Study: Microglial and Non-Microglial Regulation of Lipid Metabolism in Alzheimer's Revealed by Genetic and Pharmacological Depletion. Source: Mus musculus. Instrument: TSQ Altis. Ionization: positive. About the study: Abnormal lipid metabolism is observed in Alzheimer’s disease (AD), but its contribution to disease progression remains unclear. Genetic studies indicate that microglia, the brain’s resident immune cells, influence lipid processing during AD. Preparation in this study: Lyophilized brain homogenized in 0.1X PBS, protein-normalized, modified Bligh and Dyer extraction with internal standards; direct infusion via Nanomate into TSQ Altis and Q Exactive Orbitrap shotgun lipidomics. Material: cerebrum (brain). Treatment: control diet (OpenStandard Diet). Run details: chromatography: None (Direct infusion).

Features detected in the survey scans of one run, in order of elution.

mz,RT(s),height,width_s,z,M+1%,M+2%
721.7,317,2.5e5,8,-,-,-
944.4,317,2.3e5,23,-,-,-
690.7,317,2.2e5,25,-,-,-
641.2,317,2.0e5,10,-,-,-
983.9,318,4.9e5,3,-,-,-
675.9,318,3.2e5,6,-,-,-
685.5,318,2.7e5,26,-,-,-
717.0,318,2.5e5,7,-,-,-
627.0,318,2.0e5,16,-,-,-
747.0,319,4.7e5,9,-,-,-
956.8,319,3.8e5,4,1,84,-
712.5,319,3.6e5,7,-,-,-
880.8,319,3.4e5,17,1,70,-
869.9,319,2.0e5,5,-,-,-
828.1,320,3.2e5,13,-,-,-
890.2,320,3.0e5,10,-,-,-
899.2,320,2.9e5,7,-,-,-
889.1,320,2.4e5,14,-,-,-
973.1,320,2.0e5,7,-,-,-
952.8,321,3.3e5,5,-,-,-
827.2,321,2.5e5,17,-,-,-
718.1,321,2.2e5,6,-,-,-
921.0,321,2.0e5,20,-,-,-
686.6,321,3.3e5,20,-,-,-
827.6,322,7.1e5,6,-,-,-
886.3,322,2.0e5,6,-,-,-
920.4,323,2.9e5,3,-,-,-
939.7,324,5.7e5,4,-,-,-
711.5,324,3.5e5,35,-,-,-
640.6,324,2.8e5,7,-,-,-
893.8,324,2.2e5,11,-,-,-
726.1,325,2.7e5,12,-,-,-
625.5,325,4.9e5,3,-,-,-
624.5,325,4.1e5,6,-,-,-
936.7,325,4.1e5,4,1,55,-
717.8,325,2.8e5,10,-,-,-
826.0,325,2.5e5,6,-,-,-
858.1,325,2.3e5,11,-,-,-
884.0,325,2.3e5,6,-,-,-
875.3,326,2.1e5,8,-,-,-
724.7,327,6.8e5,8,-,-,-
624.3,327,3.2e5,10,-,-,-
622.4,327,3.0e5,6,-,-,-
717.2,327,2.5e5,6,-,-,-
883.7,328,5.3e5,9,-,-,-
958.9,328,3.2e5,10,-,-,-
869.6,328,3.0e5,17,-,-,-
733.3,328,2.9e5,5,-,-,-
635.3,328,2.9e5,279,-,-,-
893.5,328,2.7e5,6,-,-,-
885.1,328,2.3e5,6,-,-,-
633.9,328,2.0e5,7,-,-,-
857.4,329,2.6e5,7,-,-,-
697.5,329,5.7e5,4,-,-,-
977.5,329,3.4e5,11,1,79,-
846.5,329,3.1e5,13,-,-,-
894.9,329,2.2e5,16,-,-,-
909.6,329,2.2e5,16,-,-,-
986.0,329,2.2e5,8,1,87,-
674.9,330,3.7e5,6,-,-,-
969.9,330,3.3e5,33,-,-,-
828.8,330,3.1e5,10,-,-,-
625.0,330,2.4e5,14,-,-,-
982.5,330,2.3e5,20,-,-,-
873.2,330,2.3e5,25,-,-,-
954.1,330,2.1e5,11,-,-,-
684.9,330,2.0e5,6,-,-,-
930.9,331,2.2e5,6,-,-,-
903.4,331,2.1e5,18,-,-,-
911.2,331,2.1e5,10,-,-,-
998.5,331,2.1e5,22,-,-,-
856.7,332,7.8e5,3,-,-,-
703.5,332,6.0e5,4,-,-,-
966.4,332,4.2e5,6,1,60,-
891.6,332,2.5e5,38,-,-,-
732.1,332,2.2e5,6,-,-,-
747.5,333,4.9e5,41,-,-,-
749.6,333,4.9e5,9,-,-,-
938.0,333,4.4e5,4,-,-,-
672.8,333,3.7e5,14,-,-,-
684.2,333,2.9e5,6,-,-,-
911.9,333,2.6e5,55,-,-,-
991.0,333,2.1e5,9,1,96,-
686.1,333,2.0e5,11,-,-,-
943.8,333,5.3e5,4,-,-,-
748.3,333,4.3e5,18,-,-,-
943.2,333,3.0e5,5,-,-,-
864.2,333,2.5e5,7,-,-,-
910.6,333,2.2e5,8,-,-,-
619.6,333,2.2e5,13,-,-,-
887.2,333,2.2e5,9,-,-,-
906.4,333,2.1e5,7,-,-,-
883.4,333,2.0e5,8,-,-,-
951.8,334,3.6e5,11,-,-,-
639.8,334,3.4e5,3,-,-,-
951.2,334,3.3e5,5,-,-,-
942.6,334,2.9e5,41,-,-,-
640.7,334,2.3e5,7,-,-,-
975.8,334,2.1e5,18,-,-,-
712.0,334,2.1e5,6,-,-,-
948.6,334,2.0e5,29,1,95,-
949.7,335,2.7e5,20,1,75,-
868.2,335,2.6e5,18,1,81,-
609.1,335,2.3e5,10,-,-,-
997.1,335,2.3e5,10,-,-,-
920.9,335,2.1e5,21,-,-,-
880.1,335,2.1e5,6,-,-,-
933.5,335,2.0e5,12,-,-,-
612.4,336,4.0e5,4,-,-,-
864.6,336,3.6e5,22,1,76,-
824.6,336,3.5e5,18,1,75,-
960.8,336,3.1e5,12,-,-,-
871.7,336,2.8e5,51,-,-,-
997.9,336,2.4e5,20,1,91,-
654.1,336,2.4e5,10,-,-,-
719.2,336,2.3e5,8,-,-,-
917.2,336,2.2e5,9,-,-,-
879.3,336,2.0e5,6,-,-,-
678.0,336,2.0e5,5,-,-,-
720.5,337,5.8e5,3,1,72,-
863.6,337,2.5e5,27,-,-,-
636.5,337,2.5e5,9,-,-,-
976.2,337,2.2e5,19,-,-,-
928.7,337,2.1e5,10,-,-,-
905.1,337,2.1e5,14,-,-,-
637.0,337,4.2e5,4,-,-,-
698.5,337,3.2e5,34,-,-,-
860.0,337,3.2e5,7,-,-,-
635.9,337,2.4e5,13,-,-,-
826.6,338,5.1e5,16,-,-,-
946.8,338,3.1e5,40,-,-,-
689.3,338,2.6e5,12,-,-,-
886.2,338,2.3e5,10,-,-,-
940.3,338,2.0e5,13,-,-,-
996.5,339,3.5e5,6,-,-,-
909.3,339,3.3e5,8,1,74,-
943.0,339,2.5e5,7,-,-,-
920.3,339,2.1e5,17,-,-,-
901.2,340,2.0e5,10,-,-,-
724.7,341,6.2e5,8,-,-,-
623.2,341,3.5e5,10,-,-,-
906.0,341,3.0e5,6,-,-,-
685.4,341,2.9e5,13,-,-,-
884.1,341,2.7e5,18,-,-,-
875.7,341,2.6e5,39,-,-,-
903.8,341,2.5e5,26,-,-,-
908.7,341,2.3e5,28,-,-,-
910.7,341,2.3e5,29,-,-,-
704.3,341,2.2e5,11,-,-,-
625.4,341,4.8e5,6,-,-,-
932.3,341,3.6e5,2,-,-,-
931.6,341,3.5e5,8,-,-,-
829.9,341,3.4e5,10,-,-,-
988.0,342,3.3e5,5,-,-,-
876.7,342,3.1e5,30,1,58,-
895.1,342,2.5e5,13,-,-,-
946.3,342,2.1e5,15,1,89,-
949.1,342,2.1e5,8,-,-,-
965.3,342,2.0e5,24,-,-,-
656.4,343,3.6e5,14,-,-,-
956.0,343,2.2e5,27,-,-,-
643.5,344,4.6e5,34,-,-,-
642.6,344,4.2e5,2,-,-,-
923.0,344,4.0e5,9,1,68,-
629.8,344,3.3e5,4,-,-,-
874.6,344,2.3e5,52,-,-,-
846.3,345,3.1e5,8,-,-,-
918.2,345,2.7e5,51,-,-,-
932.6,345,2.2e5,30,-,-,-
971.4,345,2.2e5,20,-,-,-
928.8,345,2.1e5,10,-,-,-
675.4,345,5.0e5,55,-,-,-
995.7,345,3.2e5,11,1,76,-
827.4,345,2.5e5,14,-,-,-
995.1,345,2.2e5,14,-,-,-
953.8,346,3.7e5,15,-,-,-
954.3,346,2.7e5,8,-,-,-
854.3,346,2.6e5,7,-,-,-
828.1,347,3.2e5,8,-,-,-
619.2,347,2.2e5,26,-,-,-
989.4,347,2.2e5,6,-,-,-
847.2,347,2.0e5,8,-,-,-
845.7,348,5.3e5,11,-,-,-
927.6,348,2.5e5,19,-,-,-
983.5,348,2.3e5,10,-,-,-
986.6,348,2.3e5,75,-,-,-
882.0,348,2.2e5,12,-,-,-
933.9,349,4.6e5,4,1,80,-
748.6,349,4.1e5,21,-,-,-
994.6,349,2.4e5,11,-,-,-
672.4,349,2.1e5,13,-,-,-
777.5,349,1.2e6,3,1,44,-
919.4,349,3.6e5,13,-,-,-
918.7,349,2.8e5,58,-,-,-
897.3,349,2.8e5,11,-,-,-
920.0,349,2.7e5,15,-,-,-
957.2,349,2.1e5,14,-,-,-
921.6,349,2.0e5,5,-,-,-
904.6,350,3.9e5,15,-,-,-
733.3,350,3.1e5,12,-,-,-
900.8,350,2.9e5,10,-,-,-
898.0,350,2.6e5,26,-,-,-
906.3,350,2.3e5,6,-,-,-
936.2,350,2.1e5,5,-,-,-
982.8,350,2.0e5,19,-,-,-
974.8,350,2.0e5,30,-,-,-
655.5,351,4.6e5,10,-,-,-
892.6,351,4.0e5,14,-,-,-
615.7,351,3.3e5,6,-,-,-
926.8,351,2.8e5,12,-,-,-
716.0,351,2.8e5,9,-,-,-
945.9,351,2.4e5,5,-,-,-
988.9,351,2.3e5,15,-,-,-
958.0,351,2.3e5,6,-,-,-
969.4,351,2.3e5,7,-,-,-
996.6,351,2.3e5,20,-,-,-
977.9,351,2.2e5,35,-,-,-
853.2,351,2.1e5,8,-,-,-
928.6,351,2.1e5,12,-,-,-
675.2,352,4.6e5,7,-,-,-
703.1,352,4.4e5,3,-,-,-
930.8,352,4.0e5,4,-,-,-
879.8,352,3.0e5,10,-,-,-
930.2,352,2.3e5,9,-,-,-
890.6,353,5.2e5,6,-,-,-
750.0,353,4.0e5,9,-,-,-
649.4,353,3.8e5,5,-,-,-
893.1,353,2.3e5,11,-,-,-
870.1,353,2.2e5,17,-,-,-
667.6,353,2.1e5,30,-,-,-
935.7,354,4.9e5,4,-,-,-
954.7,354,2.7e5,24,-,-,-
883.5,354,2.7e5,4,-,-,-
925.9,354,2.5e5,18,-,-,-
938.7,354,2.5e5,59,-,-,-
943.4,354,2.4e5,7,1,65,-
991.1,354,2.3e5,19,-,-,-
929.3,354,2.2e5,10,-,-,-
720.1,354,2.2e5,6,-,-,-
707.1,354,2.1e5,6,-,-,-
985.0,354,2.1e5,13,-,-,-
718.1,354,2.0e5,16,-,-,-
927.9,354,6.0e5,3,-,-,-
642.5,354,2.7e5,9,-,-,-
882.7,354,2.4e5,30,-,-,-
872.2,354,2.2e5,10,-,-,-
618.6,354,2.0e5,10,-,-,-
981.6,354,2.0e5,55,-,-,-
607.4,354,2.0e5,6,-,-,-
632.5,355,9.5e5,6,-,-,-
711.7,355,3.6e5,17,-,-,-
992.8,355,2.8e5,14,-,-,-
905.3,355,2.3e5,10,-,-,-
634.8,355,2.2e5,14,-,-,-
867.8,355,2.1e5,11,-,-,-
653.5,356,9.6e5,6,-,-,-
824.8,356,5.1e5,7,-,-,-
888.6,356,4.0e5,22,-,-,-
960.3,356,3.2e5,9,-,-,-
911.4,356,2.5e5,5,-,-,-
672.8,357,2.3e5,14,-,-,-
674.7,358,3.7e5,9,-,-,-
668.4,358,3.1e5,7,-,-,-
628.5,358,3.6e5,4,-,-,-
718.6,359,6.1e5,3,-,-,-
611.4,359,4.0e5,4,-,-,-
610.4,359,3.7e5,5,-,-,-
955.8,359,2.6e5,47,-,-,-
869.6,360,5.9e5,4,-,-,-
674.0,360,4.0e5,2,-,-,-
651.0,360,4.0e5,6,-,-,-
932.1,360,3.8e5,6,-,-,-
868.7,360,3.6e5,18,-,-,-
871.3,360,2.4e5,11,-,-,-
944.8,360,2.2e5,10,-,-,-
949.4,360,2.0e5,13,-,-,-
963.7,361,2.9e5,24,1,67,-
908.7,361,2.3e5,10,-,-,-
713.6,362,5.5e5,11,-,-,-
961.7,362,3.0e5,5,-,-,-
879.3,362,4.1e5,5,-,-,-
710.1,362,3.2e5,9,-,-,-
878.8,363,2.6e5,52,-,-,-
676.9,363,2.6e5,6,-,-,-
887.1,363,2.5e5,4,-,-,-
927.0,363,2.2e5,14,-,-,-
893.8,363,2.1e5,19,-,-,-
719.0,363,2.1e5,6,-,-,-
924.9,363,2.0e5,5,-,-,-
625.4,364,6.4e5,5,-,-,-
984.0,364,4.2e5,10,1,70,-
745.4,364,3.4e5,6,-,-,-
732.5,364,2.9e5,14,-,-,-
896.3,364,2.7e5,12,-,-,-
845.7,364,2.4e5,6,-,-,-
894.4,364,2.0e5,14,-,-,-
685.6,365,4.5e5,5,1,33,-
609.4,365,2.4e5,6,-,-,-
946.0,365,2.4e5,15,-,-,-
895.6,366,4.1e5,3,-,-,-
894.8,366,4.0e5,5,-,-,-
914.3,366,3.2e5,9,-,-,-
993.3,366,2.9e5,10,-,-,-
926.2,366,2.7e5,17,-,-,-
943.3,366,2.3e5,20,-,-,-
928.8,367,3.5e5,13,1,86,-
885.5,367,3.2e5,2,-,-,-
689.1,367,2.5e5,10,-,-,-
956.6,367,2.0e5,11,-,-,-
747.5,368,1.0e6,5,-,-,-
846.7,368,6.7e5,12,-,-,-
845.7,368,4.6e5,28,-,-,-
612.4,368,4.0e5,6,-,-,-
611.6,368,3.5e5,18,-,-,-
952.7,368,3.4e5,6,-,-,-
951.9,368,2.7e5,8,1,78,-
942.9,368,2.6e5,25,-,-,-
611.0,368,2.3e5,6,-,-,-
917.3,368,2.3e5,22,-,-,-
971.7,369,4.3e5,4,-,-,-
939.6,369,2.5e5,15,-,-,-
843.4,369,2.5e5,14,-,-,-
904.6,369,2.4e5,23,-,-,-
921.4,369,2.4e5,4,-,-,-
881.7,369,2.3e5,18,-,-,-
978.7,369,2.3e5,39,-,-,-
929.6,369,2.2e5,12,-,-,-
963.2,369,2.2e5,17,-,-,-
958.0,369,2.2e5,11,-,-,-
947.6,369,2.1e5,50,-,-,-
919.8,370,3.5e5,6,-,-,-
989.9,370,3.2e5,14,-,-,-
990.5,370,2.8e5,12,-,-,-
691.2,370,2.7e5,6,-,-,-
919.1,370,2.5e5,12,-,-,-
869.2,370,2.5e5,8,-,-,-
845.5,370,2.4e5,6,-,-,-
896.8,370,2.4e5,13,-,-,-
876.2,370,2.9e5,7,-,-,-
619.4,370,2.7e5,43,-,-,-
667.3,370,2.4e5,16,-,-,-
945.4,370,2.2e5,11,-,-,-
678.0,370,2.0e5,7,-,-,-
926.7,371,2.2e5,26,-,-,-
940.4,371,2.1e5,10,-,-,-
876.7,372,4.7e5,9,-,-,-
705.1,372,3.7e5,10,-,-,-
882.5,372,2.5e5,26,-,-,-
887.6,372,2.5e5,15,-,-,-
685.0,373,3.4e5,6,-,-,-
908.4,373,2.8e5,12,-,-,-
933.9,373,2.4e5,31,-,-,-
861.2,373,2.3e5,14,-,-,-
826.0,373,2.1e5,6,-,-,-
825.5,374,6.0e5,9,-,-,-
909.9,374,3.9e5,6,-,-,-
968.1,374,3.5e5,7,-,-,-
711.0,374,2.8e5,4,-,-,-
896.5,374,2.8e5,9,-,-,-
948.5,374,2.4e5,26,-,-,-
878.1,374,2.4e5,12,-,-,-
932.8,374,2.3e5,32,-,-,-
964.9,374,2.3e5,10,1,94,-
931.0,374,2.3e5,7,1,81,-
996.3,374,2.2e5,11,-,-,-
954.6,374,2.0e5,14,-,-,-
950.8,374,2.0e5,31,-,-,-
871.2,374,2.0e5,6,-,-,-
748.0,374,4.7e5,14,-,-,-
749.0,374,3.7e5,14,-,-,-
866.5,374,3.2e5,11,-,-,-
934.9,374,2.4e5,10,-,-,-
623.2,374,2.4e5,19,-,-,-
902.2,374,2.2e5,10,-,-,-
925.1,374,2.0e5,16,-,-,-
626.3,375,3.4e5,5,-,-,-
911.9,375,3.0e5,43,-,-,-
702.5,375,2.4e5,36,-,-,-
995.8,375,2.2e5,9,-,-,-
988.7,375,2.0e5,18,-,-,-
637.4,375,2.0e5,25,-,-,-
707.1,376,5.1e5,6,-,-,-
906.2,376,3.5e5,9,-,-,-
905.3,376,3.1e5,6,-,-,-
706.2,376,2.5e5,6,-,-,-
929.2,376,2.4e5,14,1,90,-
866.0,376,2.2e5,21,-,-,-
948.2,376,2.0e5,4,-,-,-
936.8,377,2.9e5,25,-,-,-
824.2,377,2.3e5,7,-,-,-
652.5,378,4.9e5,7,-,-,-
672.1,378,2.6e5,4,-,-,-
971.1,378,2.4e5,9,-,-,-
969.0,378,4.2e5,8,-,-,-
872.9,378,2.7e5,16,-,-,-
858.4,378,2.3e5,15,-,-,-
998.9,378,2.0e5,21,-,-,-
959.1,378,2.0e5,5,-,-,-
855.7,379,8.7e5,4,-,-,-
704.5,379,6.7e5,3,-,-,-
